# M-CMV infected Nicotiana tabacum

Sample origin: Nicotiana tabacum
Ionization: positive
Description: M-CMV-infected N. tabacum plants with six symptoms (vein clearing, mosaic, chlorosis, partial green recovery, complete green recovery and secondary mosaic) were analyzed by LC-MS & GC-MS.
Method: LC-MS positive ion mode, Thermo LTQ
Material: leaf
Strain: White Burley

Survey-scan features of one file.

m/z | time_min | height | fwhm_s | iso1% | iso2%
711.7 | 5.60 | 1.6e4 | 4 | - | -
950.9 | 5.60 | 1.4e4 | 13 | - | -
729.7 | 5.61 | 6.2e4 | 2 | 41 | -
759.3 | 5.61 | 6.2e4 | 4 | - | -
522.5 | 5.61 | 5.4e4 | 1 | - | -
819.9 | 5.61 | 4.6e4 | 4 | - | -
919.9 | 5.61 | 4.5e4 | 4 | 49 | -
818.9 | 5.61 | 4.3e4 | 2 | - | -
911.9 | 5.61 | 4.0e4 | 3 | 80 | -
800.8 | 5.61 | 3.9e4 | 4 | - | -
337.4 | 5.61 | 3.7e4 | 3 | - | -
841.6 | 5.61 | 2.6e4 | 11 | - | -
611.6 | 5.61 | 2.3e4 | 5 | - | -
627.8 | 5.61 | 2.3e4 | 4 | - | -
709.9 | 5.61 | 2.0e4 | 2 | - | -
628.8 | 5.61 | 2.0e4 | 3 | - | -
939.8 | 5.61 | 1.8e4 | 3 | 93 | -
421.9 | 5.61 | 1.7e4 | 3 | - | -
898.0 | 5.61 | 1.6e4 | 3 | - | -
927.8 | 5.61 | 1.5e4 | 4 | - | -
864.9 | 5.62 | 7.5e4 | 4 | - | -
863.9 | 5.62 | 6.4e4 | 3 | - | -
758.3 | 5.62 | 6.0e4 | 3 | - | -
820.9 | 5.62 | 5.8e4 | 3 | - | -
291.1 | 5.62 | 5.7e4 | 3 | - | -
725.8 | 5.62 | 5.6e4 | 5 | 58 | -
860.3 | 5.62 | 5.3e4 | 4 | 71 | -
921.8 | 5.62 | 3.3e4 | 3 | - | -
630.1 | 5.62 | 3.1e4 | 2 | 45 | -
695.8 | 5.62 | 2.6e4 | 1 | 41 | -
947.8 | 5.62 | 2.5e4 | 3 | 79 | -
789.8 | 5.62 | 2.4e4 | 3 | - | -
313.3 | 5.62 | 2.3e4 | 3 | - | -
551.6 | 5.62 | 2.3e4 | 2 | - | -
878.7 | 5.62 | 2.3e4 | 9 | - | -
711.5 | 5.62 | 2.2e4 | 3 | - | -
918.8 | 5.62 | 2.2e4 | 6 | - | -
468.6 | 5.62 | 2.2e4 | 2 | 44 | -
693.7 | 5.62 | 2.0e4 | 6 | - | -
939.4 | 5.62 | 1.9e4 | 4 | - | -
923.8 | 5.62 | 1.8e4 | 5 | - | -
994.8 | 5.62 | 1.6e4 | 6 | - | -
735.8 | 5.62 | 1.6e4 | 5 | - | -
512.7 | 5.62 | 1.6e4 | 2 | - | -
926.9 | 5.62 | 1.4e4 | 6 | - | -
518.5 | 5.63 | 7.7e4 | 2 | 30 | -
860.7 | 5.63 | 3.1e4 | 4 | - | -
825.0 | 5.63 | 3.1e4 | 3 | - | -
424.5 | 5.63 | 2.7e4 | 2 | - | -
380.4 | 5.63 | 2.6e4 | 5 | - | -
605.9 | 5.63 | 2.4e4 | 3 | - | -
942.0 | 5.63 | 2.1e4 | 4 | - | -
297.3 | 5.63 | 2.0e4 | 3 | - | -
924.9 | 5.63 | 1.7e4 | 8 | - | -
809.0 | 5.63 | 1.6e4 | 4 | - | -
429.5 | 5.63 | 1.5e4 | 6 | - | -
345.5 | 5.63 | 1.4e4 | 5 | - | -
982.6 | 5.63 | 1.4e4 | 4 | - | -
292.2 | 5.63 | 3.9e4 | 2 | - | -
824.4 | 5.63 | 3.1e4 | 3 | - | -
859.7 | 5.63 | 2.8e4 | 5 | - | -
355.4 | 5.63 | 2.8e4 | 3 | - | -
541.6 | 5.63 | 2.6e4 | 3 | 37 | -
336.3 | 5.63 | 2.2e4 | 1 | - | -
791.9 | 5.63 | 2.2e4 | 4 | - | -
259.3 | 5.63 | 1.9e4 | 3 | - | -
454.5 | 5.63 | 1.4e4 | 4 | - | -
356.5 | 5.63 | 1.4e4 | 3 | - | -
868.8 | 5.64 | 4.0e4 | 3 | 64 | -
986.7 | 5.64 | 3.9e4 | 5 | 66 | -
795.8 | 5.64 | 3.6e4 | 5 | - | -
775.9 | 5.64 | 2.2e4 | 3 | - | -
989.8 | 5.65 | 6.1e4 | 3 | - | -
311.4 | 5.65 | 2.1e4 | 2 | - | -
796.2 | 5.65 | 5.9e4 | 4 | - | -
798.5 | 5.65 | 4.6e4 | 5 | - | -
270.4 | 5.65 | 4.2e4 | 2 | - | -
522.7 | 5.65 | 4.1e4 | 2 | - | -
728.6 | 5.65 | 2.2e4 | 4 | - | -
443.6 | 5.65 | 2.0e4 | 6 | - | -
952.9 | 5.65 | 2.0e4 | 5 | - | -
951.8 | 5.65 | 1.7e4 | 6 | - | -
738.3 | 5.66 | 7.1e4 | 2 | 38 | 22
427.4 | 5.66 | 2.6e4 | 3 | 36 | -
449.6 | 5.66 | 1.9e4 | 3 | - | -
718.5 | 5.67 | 5.4e4 | 3 | 67 | -
377.5 | 5.67 | 4.4e4 | 2 | - | -
972.9 | 5.67 | 1.6e4 | 5 | - | -
538.3 | 5.67 | 5.3e4 | 2 | 45 | 17
346.3 | 5.67 | 2.9e4 | 9 | - | -
985.7 | 5.67 | 2.0e4 | 5 | - | -
650.7 | 5.67 | 1.9e4 | 2 | - | -
737.8 | 5.67 | 1.8e4 | 3 | - | -
417.5 | 5.69 | 4.4e4 | 2 | - | -
990.9 | 5.69 | 2.7e4 | 5 | - | -
983.7 | 5.69 | 2.7e4 | 2 | 68 | -
565.6 | 5.69 | 2.3e4 | 4 | - | -
932.8 | 5.69 | 2.2e4 | 8 | - | -
651.9 | 5.69 | 2.0e4 | 2 | 56 | -
927.5 | 5.69 | 1.4e4 | 6 | - | -
582.7 | 5.69 | 1.3e4 | 9 | - | -
780.5 | 5.70 | 5.5e4 | 2 | 43 | -
583.6 | 5.70 | 5.1e4 | 4 | - | -
749.2 | 5.70 | 4.9e4 | 2 | - | -
756.6 | 5.70 | 3.9e4 | 6 | - | -
584.6 | 5.70 | 3.7e4 | 3 | - | -
585.5 | 5.70 | 3.7e4 | 2 | - | -
893.9 | 5.70 | 3.1e4 | 10 | - | -
349.5 | 5.70 | 2.9e4 | 2 | - | -
903.7 | 5.70 | 2.8e4 | 5 | - | -
851.8 | 5.70 | 2.8e4 | 4 | - | -
323.4 | 5.70 | 2.7e4 | 2 | - | -
828.8 | 5.70 | 2.7e4 | 2 | - | -
858.7 | 5.70 | 2.5e4 | 9 | - | -
930.3 | 5.70 | 2.3e4 | 5 | - | -
696.7 | 5.70 | 2.2e4 | 3 | 52 | -
873.9 | 5.70 | 2.2e4 | 1 | - | -
350.4 | 5.70 | 2.1e4 | 5 | - | -
351.5 | 5.70 | 2.0e4 | 10 | - | -
122.3 | 5.70 | 1.7e4 | 5 | - | -
928.0 | 5.70 | 1.7e4 | 7 | - | -
631.6 | 5.70 | 1.7e4 | 10 | - | -
967.7 | 5.70 | 1.7e4 | 4 | 76 | -
669.7 | 5.70 | 1.6e4 | 5 | - | -
753.7 | 5.70 | 1.5e4 | 4 | - | -
403.6 | 5.70 | 1.3e4 | 2 | - | -
322.5 | 5.70 | 2.9e4 | 2 | - | -
654.7 | 5.70 | 2.2e4 | 11 | 55 | -
566.5 | 5.70 | 1.6e4 | 5 | - | -
983.0 | 5.70 | 1.6e4 | 10 | - | -
300.4 | 5.71 | 3.3e4 | 3 | - | -
767.8 | 5.71 | 3.0e4 | 3 | - | -
791.7 | 5.71 | 2.6e4 | 2 | - | -
714.4 | 5.71 | 2.0e4 | 3 | - | -
727.6 | 5.71 | 2.0e4 | 6 | - | -
707.7 | 5.71 | 1.7e4 | 2 | - | -
381.4 | 5.71 | 1.5e4 | 3 | - | -
670.6 | 5.71 | 1.4e4 | 5 | - | -
812.8 | 5.72 | 5.3e4 | 2 | - | -
623.7 | 5.72 | 4.0e4 | 3 | - | -
761.8 | 5.72 | 2.7e4 | 7 | - | -
695.9 | 5.72 | 2.6e4 | 4 | - | -
607.6 | 5.72 | 2.2e4 | 2 | - | -
896.9 | 5.72 | 2.1e4 | 3 | - | -
347.4 | 5.72 | 1.9e4 | 3 | - | -
808.0 | 5.72 | 1.9e4 | 6 | - | -
790.6 | 5.72 | 1.9e4 | 5 | - | -
865.1 | 5.72 | 1.9e4 | 4 | - | -
608.6 | 5.72 | 1.4e4 | 4 | - | -
991.5 | 5.72 | 1.3e4 | 4 | - | -
910.8 | 5.72 | 5.1e4 | 7 | - | -
878.0 | 5.72 | 2.8e4 | 3 | - | -
288.3 | 5.72 | 1.8e4 | 4 | - | -
311.4 | 5.73 | 7.5e4 | 2 | 25 | -
773.7 | 5.73 | 5.6e4 | 2 | 52 | -
334.2 | 5.73 | 5.2e4 | 2 | 34 | -
702.7 | 5.73 | 5.1e4 | 5 | 66 | -
769.8 | 5.73 | 2.2e4 | 5 | - | -
796.5 | 5.73 | 1.9e4 | 3 | - | -
160.4 | 5.73 | 1.9e4 | 3 | - | -
233.2 | 5.73 | 1.9e4 | 3 | - | -
874.7 | 5.73 | 1.8e4 | 10 | - | -
629.8 | 5.73 | 1.5e4 | 3 | - | -
986.9 | 5.73 | 1.4e4 | 7 | - | -
822.5 | 5.74 | 5.6e4 | 4 | 82 | -
897.2 | 5.74 | 3.2e4 | 3 | - | -
305.4 | 5.74 | 3.1e4 | 8 | - | -
746.8 | 5.74 | 2.4e4 | 4 | - | -
105.9 | 5.74 | 2.2e4 | 5 | - | -
755.8 | 5.74 | 1.7e4 | 8 | - | -
861.8 | 5.74 | 1.6e4 | 5 | - | -
740.4 | 5.74 | 1.6e4 | 3 | - | -
999.4 | 5.74 | 1.4e4 | 2 | - | -
958.8 | 5.74 | 1.4e4 | 4 | - | -
685.4 | 5.74 | 7.5e4 | 2 | 69 | -
687.3 | 5.74 | 3.8e4 | 4 | - | -
921.9 | 5.74 | 3.1e4 | 7 | 58 | -
911.9 | 5.74 | 3.0e4 | 6 | - | -
932.5 | 5.74 | 1.8e4 | 4 | - | -
325.5 | 5.74 | 1.8e4 | 5 | - | -
447.4 | 5.74 | 1.4e4 | 5 | - | -
643.7 | 5.74 | 1.4e4 | 4 | - | -
733.7 | 5.75 | 3.5e4 | 2 | 53 | -
610.5 | 5.75 | 3.0e4 | 3 | - | -
853.8 | 5.75 | 2.9e4 | 5 | - | -
971.7 | 5.75 | 2.8e4 | 3 | - | -
611.7 | 5.75 | 2.7e4 | 2 | - | -
871.8 | 5.75 | 2.6e4 | 3 | 84 | -
763.8 | 5.75 | 2.2e4 | 6 | - | -
948.8 | 5.75 | 1.6e4 | 8 | - | -
955.8 | 5.75 | 1.6e4 | 4 | - | -
744.6 | 5.75 | 1.5e4 | 3 | - | -
914.0 | 5.76 | 6.8e4 | 4 | - | -
609.7 | 5.76 | 4.4e4 | 2 | - | -
551.6 | 5.76 | 4.3e4 | 3 | 35 | -
781.6 | 5.76 | 2.6e4 | 4 | - | -
883.8 | 5.76 | 2.5e4 | 7 | 74 | -
870.8 | 5.76 | 2.1e4 | 9 | - | -
766.7 | 5.76 | 2.0e4 | 7 | - | -
928.9 | 5.76 | 1.9e4 | 3 | - | -
